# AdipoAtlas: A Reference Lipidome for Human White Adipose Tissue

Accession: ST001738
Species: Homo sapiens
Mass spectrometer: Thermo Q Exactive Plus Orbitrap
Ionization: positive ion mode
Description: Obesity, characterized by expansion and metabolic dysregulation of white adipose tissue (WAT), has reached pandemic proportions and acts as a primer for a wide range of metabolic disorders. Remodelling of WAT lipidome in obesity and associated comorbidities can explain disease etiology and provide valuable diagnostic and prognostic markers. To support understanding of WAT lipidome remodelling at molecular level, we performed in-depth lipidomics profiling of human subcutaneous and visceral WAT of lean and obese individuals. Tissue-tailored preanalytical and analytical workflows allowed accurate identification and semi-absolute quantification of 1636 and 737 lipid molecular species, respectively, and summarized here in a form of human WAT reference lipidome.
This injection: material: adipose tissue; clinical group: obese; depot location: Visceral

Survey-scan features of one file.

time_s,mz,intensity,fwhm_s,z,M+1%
234,211.013,3.3e6,159,-,-
234,199.039,4.6e6,2,-,-
235,158.027,3.4e6,113,-,-
236,399.247,4.5e6,27,2,37
238,175.985,5.1e6,5,-,-
239,332.331,1.1e7,5,1,23
239,774.543,4.1e6,9,1,50
240,752.559,4.3e7,11,1,48
240,750.544,3.6e7,10,1,47
240,200.997,1.5e7,18,-,-
240,748.528,8.9e6,9,-,-
240,776.559,6.5e6,9,1,51
240,181.029,5.4e6,3,-,-
241,159.970,7.4e6,76,-,-
241,749.531,4.3e6,8,-,-
242,778.575,4.0e6,11,-,-
243,157.975,1.9e7,8,-,-
243,738.543,4.8e6,10,-,-
243,158.027,3.7e6,6,-,-
243,216.086,2.8e6,20,-,-
244,304.300,1.5e7,4,1,22
244,175.985,5.3e6,5,-,-
245,724.528,6.9e7,8,1,45
245,722.512,5.7e6,9,1,48
245,181.029,3.4e6,4,-,-
246,175.985,5.0e6,2,-,-
247,159.970,8.2e6,7,-,-
247,158.027,3.7e6,5,-,-
248,768.554,2.0e7,9,-,-
248,766.538,6.3e6,9,1,46
249,158.013,4.6e6,8,-,-
249,357.236,4.2e6,24,2,32
250,199.039,3.1e6,3,-,-
250,728.559,1.8e7,11,1,48
250,726.544,1.3e7,9,1,47
250,769.557,9.7e6,9,-,-
250,181.029,5.3e6,7,-,-
251,740.523,6.3e6,10,1,47
252,159.970,8.0e6,3,-,-
252,158.027,3.1e6,5,-,-
